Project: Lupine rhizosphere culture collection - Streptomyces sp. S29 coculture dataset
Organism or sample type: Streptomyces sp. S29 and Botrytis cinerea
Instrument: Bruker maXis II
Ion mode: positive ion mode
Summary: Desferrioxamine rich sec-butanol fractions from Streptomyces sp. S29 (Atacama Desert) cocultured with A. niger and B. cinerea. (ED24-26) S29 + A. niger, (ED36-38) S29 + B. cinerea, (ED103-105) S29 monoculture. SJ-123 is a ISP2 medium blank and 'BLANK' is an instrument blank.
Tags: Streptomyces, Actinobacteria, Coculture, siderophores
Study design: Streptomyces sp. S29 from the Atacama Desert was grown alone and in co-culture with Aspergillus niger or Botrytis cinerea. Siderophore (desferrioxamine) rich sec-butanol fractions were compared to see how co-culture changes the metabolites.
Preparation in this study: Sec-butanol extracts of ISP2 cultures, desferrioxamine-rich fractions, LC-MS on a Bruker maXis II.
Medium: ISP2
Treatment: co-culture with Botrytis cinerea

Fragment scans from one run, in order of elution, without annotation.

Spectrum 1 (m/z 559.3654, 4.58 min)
297.0624;4, 301.1354;8, 319.2308;13, 329.0887;9, 341.2405;100, 342.2433;19, 360.1889;5, 361.2417;8, 400.1619;8, 401.2352;7, 443.2462;5, 556.2758;29, 557.2782;11

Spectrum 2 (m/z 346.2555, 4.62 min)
240.2289;7, 242.2489;9, 243.2456;6, 244.2223;5, 249.1560;8, 250.2143;22, 251.2209;5, 255.0226;5, 255.0401;7, 255.2011;5, 264.1144;5, 264.2295;25, 266.2430;8, 268.2236;40, 269.2262;8, 273.0270;5, 280.2271;8, 280.2603;15, 282.2005;5, 282.2403;14, 283.2430;5, 286.2339;13, 292.2215;5, 295.1039;6, 298.2704;68, 299.2735;11, 300.1924;20, 301.1305;13, 304.2460;25, 305.2485;5, 310.2341;100, 311.2383;21, 326.2274;6, 327.2251;6, 328.2447;35, 329.2442;5

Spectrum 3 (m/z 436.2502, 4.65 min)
261.1388;26, 262.1437;5, 268.1985;15, 273.1569;6, 275.1743;5, 279.1461;14, 280.1430;12, 283.1502;9, 284.1477;5, 286.1984;10, 287.2080;6, 288.9805;13, 289.1338;17, 291.1674;17, 294.1564;9, 301.1614;100, 301.2243;61, 302.1667;8, 302.2298;10, 303.1675;5, 306.9918;5, 307.1389;7, 319.1715;41, 320.1777;7, 321.1771;24, 323.1436;8, 325.1516;33, 326.1534;7, 329.2192;7, 335.1884;5, 339.1643;5, 341.1523;12, 395.2859;12, 416.2220;5, 418.2073;11, 434.2649;9

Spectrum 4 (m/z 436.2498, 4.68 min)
260.1647;8, 261.1388;50, 261.1663;6, 262.1419;13, 268.1991;28, 271.0835;13, 273.1565;11, 279.0580;10, 279.1468;11, 280.1416;34, 283.1505;14, 284.1489;14, 286.1981;11, 288.9794;10, 289.1344;39, 291.1674;29, 301.1609;89, 301.2240;100, 302.1643;11, 302.2280;20, 303.1650;11, 307.1408;12, 319.1721;42, 321.1777;19, 323.1461;6, 325.1508;20, 329.2186;13, 335.1906;9, 337.1516;10, 337.1679;8, 341.1520;23, 395.2859;7, 418.2092;11, 419.1893;7, 433.2602;7, 434.2598;31

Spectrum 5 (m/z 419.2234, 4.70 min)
269.0681;8, 289.1517;100, 290.1143;11, 290.1546;23, 297.0626;21, 298.0658;4, 307.1408;48, 308.1441;9

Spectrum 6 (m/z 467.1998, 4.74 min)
279.0598;38, 293.0748;25, 297.0701;33, 311.0858;35, 312.0907;4, 337.1974;100, 338.2014;15, 355.2080;51, 356.2111;14

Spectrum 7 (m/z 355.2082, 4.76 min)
250.0907;7, 250.2121;7, 252.1541;8, 254.1130;8, 269.1238;6, 271.1688;6, 274.1760;9, 275.0018;66, 276.0060;16, 277.0907;6, 282.1451;6, 283.1479;5, 290.2105;11, 290.2383;8, 294.1208;6, 295.2055;5, 308.1922;5, 308.2179;12, 309.1571;20, 309.1829;6, 310.0905;7, 329.1829;18, 330.1806;5, 334.2328;13, 335.2159;11, 335.2348;5, 336.1769;6, 336.2149;6, 338.2311;5, 352.2094;6, 352.2424;24, 353.1468;8, 353.1840;5, 353.2266;100

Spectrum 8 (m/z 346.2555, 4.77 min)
264.2289;17, 269.0684;16, 270.0729;4, 282.2394;14, 285.0995;4, 287.0775;8, 297.0632;19, 298.0659;5, 310.2348;100, 311.2375;12, 328.2448;32

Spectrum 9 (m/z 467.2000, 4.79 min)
279.0603;53, 280.0650;5, 293.0755;11, 297.0703;63, 298.0742;6, 311.0858;15, 337.1978;100, 338.2008;19, 355.2076;55, 356.2104;10

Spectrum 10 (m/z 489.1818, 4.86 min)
258.0404;5, 259.0476;10, 260.0392;2, 261.0446;4, 287.0257;2, 301.0417;4, 319.0526;7, 349.1942;4, 362.0567;4, 364.0528;2, 377.1899;40, 378.1936;7, 395.2002;23, 396.2032;5, 489.1821;100

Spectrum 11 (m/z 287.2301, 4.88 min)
241.0404;11, 241.2247;6, 244.2258;5, 252.1927;100, 253.1963;21, 269.2194;10, 285.0982;10

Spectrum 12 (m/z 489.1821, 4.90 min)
258.0396;2, 259.0471;3, 287.0262;2, 301.0419;4, 319.0523;8, 349.1946;4, 377.1898;44, 378.1937;7, 379.1958;2, 395.2003;25, 396.2033;4, 485.9973;2, 489.1821;100

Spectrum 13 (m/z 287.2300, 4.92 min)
241.0412;13, 241.2237;5, 244.2239;6, 252.1931;100, 253.1955;23, 269.2185;7, 285.0978;7

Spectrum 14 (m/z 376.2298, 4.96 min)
250.2138;6, 257.1044;11, 258.0406;26, 259.0438;5, 262.1405;7, 268.2217;5, 279.1176;100, 296.2199;34, 297.2216;4, 304.2255;4, 314.1006;11, 315.1080;5, 316.0978;5, 328.1539;4, 329.1617;10, 341.1920;6, 374.1446;6

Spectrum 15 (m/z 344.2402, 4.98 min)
264.2294;10, 266.2460;5, 269.0679;47, 270.0762;8, 273.0617;5, 278.2434;4, 280.2242;70, 281.2275;11, 282.2041;20, 282.2403;6, 285.0988;17, 286.0716;6, 287.0781;23, 292.2238;11, 297.0631;60, 298.2347;9, 299.2375;6, 301.0950;5, 308.2190;21, 309.2211;7, 310.2345;22, 317.0544;4, 324.2501;6, 326.2292;100, 327.2313;18, 328.2448;15, 329.0921;6

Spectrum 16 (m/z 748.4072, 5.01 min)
297.0699;17, 312.2506;5, 341.1927;12, 355.2077;18, 366.2212;5, 379.1694;14, 381.1840;27, 383.2378;6, 395.2362;6, 407.1776;100, 408.1806;16, 427.2519;7, 439.2872;7, 462.2528;10, 520.2604;20, 521.2632;6

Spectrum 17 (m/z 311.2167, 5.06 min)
245.1854;4, 247.2025;12, 253.1430;2, 262.9967;3, 275.1969;4, 280.1396;2, 285.0681;2, 291.1921;6, 292.2234;3, 296.2182;3, 308.2673;3, 309.2026;15, 311.2160;100

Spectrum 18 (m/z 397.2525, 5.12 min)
279.1903;7, 280.1935;1, 379.2423;7, 380.2452;1, 395.2004;12, 395.2423;1, 397.2527;100

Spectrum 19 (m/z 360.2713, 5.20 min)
258.1861;5, 278.2455;18, 284.2004;13, 291.1925;6, 294.2406;6, 296.2549;14, 324.2498;100, 325.2538;13, 340.2450;14, 341.2461;4, 342.2599;33, 343.2642;6

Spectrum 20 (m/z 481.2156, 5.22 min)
241.1044;7, 279.0598;6, 283.1487;32, 285.1785;10, 293.0755;61, 294.0789;8, 296.2198;5, 297.0709;10, 311.0858;89, 312.0894;9, 319.1620;9, 322.1879;10, 323.1428;27, 333.1776;10, 334.1804;4, 351.2139;100, 352.2167;18, 355.2075;4, 362.2660;6, 364.2171;9, 365.1891;5, 369.2235;61, 370.2269;15, 371.2299;4, 383.2000;68, 384.2036;11, 465.2414;8

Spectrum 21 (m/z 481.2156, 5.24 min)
279.0595;36, 283.1485;11, 285.1773;5, 293.0751;34, 294.0782;4, 297.0702;42, 298.0752;7, 311.0860;43, 312.0883;7, 323.1446;5, 333.1776;5, 351.2134;100, 352.2164;17, 362.2663;7, 369.2237;57, 370.2266;16, 383.1996;24

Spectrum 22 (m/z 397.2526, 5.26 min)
279.1904;5, 297.2008;9, 379.2422;7, 395.2007;34, 397.2529;100

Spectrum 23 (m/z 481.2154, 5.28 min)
279.0602;41, 280.0633;4, 293.0754;16, 297.0706;50, 298.0742;4, 311.0863;21, 319.1614;4, 351.2133;100, 352.2166;18, 362.2649;4, 369.2234;49, 370.2273;11, 383.2002;8

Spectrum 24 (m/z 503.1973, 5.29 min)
287.0262;2, 301.0419;3, 319.0525;4, 333.0681;2, 363.2109;3, 391.2059;35, 392.2091;7, 409.2160;17, 410.2192;3, 503.1978;100

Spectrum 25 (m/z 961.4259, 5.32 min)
279.0601;6, 297.0706;43, 311.0862;21, 351.2132;8, 369.2239;100, 370.2272;16, 481.2158;36, 482.2189;5

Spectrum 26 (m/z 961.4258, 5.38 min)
279.0600;5, 297.0707;42, 311.0863;20, 351.2135;7, 369.2241;100, 370.2273;13, 481.2159;35, 482.2191;5

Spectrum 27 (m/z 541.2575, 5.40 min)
323.1435;11, 324.1469;1, 341.1541;9, 342.1570;1, 423.1953;7, 424.1979;1, 441.2059;13, 442.2090;2, 541.2574;100

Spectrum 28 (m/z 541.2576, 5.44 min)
323.1436;10, 324.1466;1, 341.1541;9, 342.1571;1, 423.1953;7, 424.1982;1, 441.2059;13, 442.2092;2, 541.2575;100

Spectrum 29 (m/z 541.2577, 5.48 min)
323.1434;9, 324.1467;1, 329.0890;1, 341.1537;9, 342.1572;1, 400.1613;1, 423.1949;6, 424.1978;1, 441.2055;11, 442.2086;2, 541.2576;100

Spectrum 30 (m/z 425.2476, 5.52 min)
263.1959;2, 267.2383;1, 279.1903;1, 280.1401;1, 307.1849;13, 308.1881;1, 325.1951;3, 423.2357;1, 423.2641;1, 425.2472;100

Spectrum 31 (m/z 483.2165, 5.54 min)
279.0601;17, 283.1125;21, 283.1850;11, 284.1157;2, 293.0755;6, 297.0705;18, 298.0738;2, 311.0860;11, 323.1433;23, 324.1313;3, 324.1461;4, 326.2187;3, 340.2339;2, 351.2132;36, 352.2169;6, 354.2345;2, 365.2255;6, 369.2238;17, 370.2272;3, 371.2319;1, 381.2203;2, 383.1639;26, 383.2365;22, 384.1668;6, 384.2400;3, 423.1951;8, 465.2777;10, 466.2808;3, 479.2901;3, 480.2838;1, 481.2731;4, 483.2158;100

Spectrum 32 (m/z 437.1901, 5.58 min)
279.0599;31, 293.0747;5, 297.0705;53, 298.0735;6, 311.0862;15, 325.1980;100, 326.2006;18, 327.2012;7, 339.1751;5

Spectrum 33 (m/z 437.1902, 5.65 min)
279.0601;25, 297.0708;47, 298.0737;5, 311.0864;10, 325.1978;100, 326.2016;14

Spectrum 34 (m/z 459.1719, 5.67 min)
267.2403;3, 269.0676;6, 270.0740;2, 285.0990;5, 287.0263;4, 287.0787;4, 297.0634;40, 298.0673;6, 301.0416;7, 319.0531;22, 319.1851;4, 320.0559;2, 329.0891;8, 333.0678;5, 347.1800;35, 348.1826;6, 365.1902;51, 366.1941;8, 459.1718;100

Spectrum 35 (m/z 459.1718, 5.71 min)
287.0252;4, 297.0630;14, 301.0418;6, 319.0522;25, 319.1847;5, 329.0885;3, 333.0677;4, 347.1797;32, 348.1832;5, 365.1898;56, 366.1936;10, 459.1715;100

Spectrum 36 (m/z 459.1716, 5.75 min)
287.0266;4, 297.0636;4, 301.0412;6, 319.0520;23, 319.1856;4, 326.2006;3, 333.0671;5, 347.1799;27, 348.1826;5, 365.1900;55, 366.1938;9, 459.1714;100

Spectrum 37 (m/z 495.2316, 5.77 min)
241.1053;4, 275.0648;4, 279.0609;4, 293.0750;78, 294.0795;19, 297.0697;5, 311.0859;100, 312.0886;14, 313.0897;5, 325.1956;6, 334.2326;7, 347.2184;8, 348.2210;4, 351.2109;5, 365.2289;91, 366.2324;26, 367.2367;6, 369.2251;4, 379.2178;8, 383.2390;72, 384.2420;23, 395.1993;7, 459.3190;5, 477.3271;7, 492.2988;19, 493.2155;4, 493.2725;16, 493.3004;8

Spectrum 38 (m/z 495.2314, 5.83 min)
241.1046;10, 293.0749;84, 294.0794;12, 297.0671;7, 302.1685;4, 311.0862;100, 312.0893;13, 347.2159;7, 352.1837;6, 365.2289;86, 366.2330;26, 367.2339;6, 369.2237;4, 379.2174;10, 383.2386;76, 384.2421;26, 409.2158;11, 435.2671;8, 436.2702;4, 477.3283;8, 492.3010;8, 493.2720;6, 493.3062;8

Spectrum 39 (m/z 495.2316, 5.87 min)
241.1042;9, 293.0751;66, 294.0801;8, 311.0860;100, 312.0911;14, 347.2164;5, 365.2284;71, 366.2323;18, 379.2161;5, 383.2392;55, 384.2425;17, 435.2681;6, 492.2992;9, 493.2715;6

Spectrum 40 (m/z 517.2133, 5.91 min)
301.0414;2, 315.0574;3, 333.0675;5, 377.2267;1, 405.2211;29, 406.2244;6, 423.2313;12, 424.2340;3, 513.2894;2, 517.2133;100
